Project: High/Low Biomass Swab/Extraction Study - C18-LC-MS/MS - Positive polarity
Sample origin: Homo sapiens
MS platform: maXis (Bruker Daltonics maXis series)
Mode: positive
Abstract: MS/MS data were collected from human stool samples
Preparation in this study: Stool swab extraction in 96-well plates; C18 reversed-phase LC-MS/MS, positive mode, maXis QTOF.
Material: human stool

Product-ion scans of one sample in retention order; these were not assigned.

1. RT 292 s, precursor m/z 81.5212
m/z,rel. int.
79.019,9999
79.039,1030

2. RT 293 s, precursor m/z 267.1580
m/z,rel. int.
85.103,4909
95.047,3454
133.086,3696
146.111,3999
172.102,5698
208.099,3576
236.112,3515
248.155,3454
251.163,3515
267.154,9999

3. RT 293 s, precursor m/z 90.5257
m/z,rel. int.
79.019,7270
82.882,591
88.023,9999
88.055,500
88.100,1500

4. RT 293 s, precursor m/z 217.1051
m/z,rel. int.
105.034,7958
122.017,2863
138.026,3786
146.060,2912
161.009,2912
175.042,2912
195.052,3689
195.968,3349
204.080,3108
217.107,9999

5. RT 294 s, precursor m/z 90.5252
m/z,rel. int.
79.018,6557
87.002,3610
88.023,9999
88.044,666

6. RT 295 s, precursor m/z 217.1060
m/z,rel. int.
95.088,3750
105.032,6191
132.047,3579
167.093,3693
194.920,3864
195.048,9999
195.092,4318
197.010,5566
207.100,3635
217.106,9940

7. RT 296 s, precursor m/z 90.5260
m/z,rel. int.
79.020,5737
81.521,4807
88.022,9999
88.175,1860
88.526,6201
88.606,1163
90.525,9843

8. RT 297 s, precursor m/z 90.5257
m/z,rel. int.
79.021,6796
79.085,781
88.023,9999
88.067,1719

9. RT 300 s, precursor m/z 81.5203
m/z,rel. int.
79.018,9999

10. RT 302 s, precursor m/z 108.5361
m/z,rel. int.
91.052,9425
96.991,6153
97.029,9425
97.991,6153
98.032,7887
105.010,9999

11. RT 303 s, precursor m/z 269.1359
m/z,rel. int.
83.048,2600
109.102,2400
159.035,2680
199.120,2440
229.081,2440
233.222,2680
239.109,2440
251.174,2759
263.099,2680
269.137,9999

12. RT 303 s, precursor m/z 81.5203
m/z,rel. int.
79.019,9999

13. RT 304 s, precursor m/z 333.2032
m/z,rel. int.
120.092,1144
149.060,9999
150.061,1321
150.905,1250
251.205,1180
279.235,2113
289.180,1285
305.146,1285
322.148,1267
333.200,5141

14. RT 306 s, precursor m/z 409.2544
m/z,rel. int.
87.045,1620
99.080,1955
133.091,1955
163.075,1648
219.075,1927
277.222,1843
293.180,1843
313.169,2066
388.265,1676
409.258,9999

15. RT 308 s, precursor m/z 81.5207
m/z,rel. int.
78.750,7270
79.016,9999

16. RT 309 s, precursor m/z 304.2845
m/z,rel. int.
123.115,4621
169.088,5239
201.032,4414
215.073,4345
221.093,4550
229.071,4274
253.087,4345
280.107,4345
286.279,6137
304.286,9999

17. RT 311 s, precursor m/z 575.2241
m/z,rel. int.
101.065,2619
107.084,2324
171.104,2362
261.110,7455
289.139,3396
337.108,9999
338.108,3100
365.137,6791
366.137,6640
373.221,2398

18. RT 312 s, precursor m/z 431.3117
m/z,rel. int.
86.065,1271
133.065,1271
172.949,1400
233.081,1142
254.247,9999
255.247,2837
268.261,1694
302.129,1307
310.164,1178
429.668,1437

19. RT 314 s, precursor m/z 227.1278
m/z,rel. int.
81.067,8232
83.087,9999
84.962,5576
95.086,5663
105.033,9027
143.113,6459
144.995,5576
149.060,8847
196.085,5839
211.180,6284

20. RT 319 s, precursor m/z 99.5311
m/z,rel. int.
88.021,7431
90.914,3242
97.027,7431
98.008,9999

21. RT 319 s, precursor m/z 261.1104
m/z,rel. int.
100.074,1091
170.017,1359
180.110,1247
182.100,1559
186.109,1136
197.080,1091
225.111,1402
227.165,1337
229.062,1359
261.113,9999

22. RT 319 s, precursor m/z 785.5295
m/z,rel. int.
268.264,9999
269.266,1947
371.328,6327
372.332,1710

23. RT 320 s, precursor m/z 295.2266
m/z,rel. int.
105.073,4583
107.085,5810
131.087,4135
135.116,5139
153.138,3967
185.134,4415
243.208,4189
274.155,4189
277.218,8327
279.233,9999

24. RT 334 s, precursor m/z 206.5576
m/z,rel. int.
105.034,9999
106.041,749
160.991,3816
179.001,3584
184.186,1147
186.042,794
195.050,6371
196.123,1400
197.011,3242
204.052,3769

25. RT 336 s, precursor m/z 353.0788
m/z,rel. int.
105.034,5458
113.079,3405
163.077,3134
177.166,3188
257.101,3188
260.113,3405
261.218,4865
262.217,3513
351.208,4648
353.082,9999

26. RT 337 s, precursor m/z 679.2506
m/z,rel. int.
149.059,843
300.200,669
334.092,1254
337.105,7240
338.110,714
365.136,9999
365.192,684
366.138,2873
367.241,623
521.736,654

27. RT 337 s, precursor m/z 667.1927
m/z,rel. int.
227.057,732
337.102,1991
337.200,845
353.078,9999
354.080,995
355.078,1395
355.218,739
356.218,822
371.210,1063
373.224,1908

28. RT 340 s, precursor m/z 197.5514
m/z,rel. int.
105.034,9999
106.036,1438
126.874,1883
149.130,1849
168.110,1918
179.003,3081
179.118,2123
185.050,1712
195.046,1576
195.117,1986

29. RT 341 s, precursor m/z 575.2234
m/z,rel. int.
211.173,1556
258.280,2452
259.192,2217
261.110,6723
293.186,1510
337.105,9999
338.109,3396
365.132,1556
413.261,2170
573.394,1792

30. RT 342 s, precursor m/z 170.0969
m/z,rel. int.
92.047,2055
102.934,2510
105.037,1324
152.021,1603
152.961,2091
155.111,2334
167.018,453
170.096,9999
